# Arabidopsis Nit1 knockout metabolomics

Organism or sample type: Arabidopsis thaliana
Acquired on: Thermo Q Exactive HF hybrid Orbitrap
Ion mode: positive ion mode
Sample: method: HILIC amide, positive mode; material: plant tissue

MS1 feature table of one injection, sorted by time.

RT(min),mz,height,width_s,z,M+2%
8.33,271.082,1.4e6,4,-,-
8.33,265.122,1.2e6,3,-,-
8.33,277.092,1.1e6,4,-,-
8.33,198.097,8.2e6,4,1,-
8.33,307.103,3.8e6,4,1,-
8.33,246.145,3.6e6,3,1,-
8.33,90.036,3.3e6,4,-,-
8.33,300.129,2.4e6,4,-,-
8.33,550.177,1.5e6,2,-,-
8.33,264.108,9.3e5,4,-,-
8.34,234.098,3.4e6,5,1,-
8.34,261.109,2.4e6,3,1,-
8.34,252.144,1.9e6,3,-,-
8.34,168.066,1.9e6,4,-,-
8.34,340.124,1.7e6,5,-,-
8.34,157.061,1.0e6,11,-,-
8.35,100.076,6.3e6,2,-,-
8.35,130.050,5.3e6,4,-,-
8.35,144.066,7.5e6,3,1,-
8.35,504.193,5.0e6,3,1,-
8.35,143.154,3.3e6,3,1,-
8.35,388.182,2.0e6,8,-,-
8.35,174.088,1.6e6,5,-,-
8.35,209.045,1.3e6,3,-,-
8.35,175.119,1.2e6,5,-,-
8.35,249.091,1.0e6,2,-,-
8.36,429.044,7.1e6,3,1,9
8.36,294.119,3.8e6,4,1,-
8.36,148.079,3.7e6,3,-,-
8.36,616.152,3.3e6,2,1,-
8.36,263.124,2.8e6,6,1,-
8.36,552.157,1.9e6,2,1,-
8.36,130.086,1.6e6,4,-,-
8.36,180.066,1.3e6,3,-,-
8.36,279.101,1.0e6,2,-,-
8.36,467.178,1.0e6,3,-,-
8.36,565.188,9.6e5,1,-,-
8.36,487.156,9.5e5,1,-,-
8.36,84.081,9.2e5,4,-,-
8.36,276.108,9.1e5,5,-,-
8.37,413.070,3.3e6,3,1,-
8.37,466.120,2.7e6,2,1,-
8.37,354.079,1.6e6,3,-,-
8.37,195.069,4.8e6,3,1,-
8.38,210.080,2.1e6,6,-,-
8.39,245.114,8.3e6,2,1,-
8.39,293.117,6.7e6,3,-,-
8.39,230.079,4.5e6,3,-,-
8.39,245.125,1.9e6,3,1,-
8.39,220.082,1.6e6,3,-,-
8.39,228.054,1.3e6,3,-,-
8.39,175.072,1.1e6,3,-,-
8.39,332.156,8.3e6,4,1,2
8.39,244.130,6.9e6,3,1,3
8.39,400.146,6.1e6,3,1,2
8.39,390.086,4.4e6,2,1,-
8.39,153.076,4.1e6,4,1,20
8.39,315.129,2.0e6,4,1,-
8.39,178.108,1.8e6,2,-,-
8.39,117.055,1.5e6,4,-,-
8.39,337.111,1.4e6,4,-,-
8.39,231.182,1.3e6,3,-,-
8.39,390.161,1.1e6,3,-,-
8.39,64.031,9.4e5,2,-,-
8.39,231.171,9.2e5,2,-,-
8.39,238.075,9.2e5,3,-,-
8.40,128.071,2.7e6,2,1,-
8.40,730.168,1.7e6,2,1,-
8.40,184.108,1.3e6,3,-,-
8.40,370.099,1.2e6,2,-,-
8.41,118.065,1.8e6,14,1,-
8.41,173.092,4.9e6,4,1,-
8.41,118.086,2.5e6,3,-,-
8.41,284.117,2.1e6,5,1,-
8.41,192.100,2.1e6,3,-,-
8.41,265.140,1.2e6,6,-,-
8.41,62.060,1.1e6,2,-,-
8.41,248.113,1.0e6,4,-,-
8.42,252.144,3.6e6,2,1,-
8.42,84.045,2.5e6,11,-,-
8.42,131.129,1.3e6,5,-,-
8.42,256.119,1.0e6,3,-,-
8.43,97.029,2.9e6,2,-,-
8.43,88.076,5.5e6,10,-,-
8.43,192.087,4.6e6,2,1,-
8.43,198.089,4.5e6,5,-,-
8.43,187.108,4.1e6,2,1,-
8.43,251.124,9.2e5,5,-,-
8.44,128.118,7.0e6,2,1,-
8.44,180.069,4.7e6,2,-,-
8.44,286.151,2.6e6,2,-,-
8.45,146.142,5.7e6,2,-,-
8.45,198.124,4.1e6,2,1,-
8.45,114.103,2.3e6,2,-,-
8.45,72.081,2.2e6,2,-,-
8.45,74.071,9.9e5,2,-,-
8.46,402.248,6.3e6,2,1,-
8.46,280.093,4.2e6,5,-,-
8.47,296.066,3.5e6,5,-,-
8.47,169.059,2.5e6,5,-,-
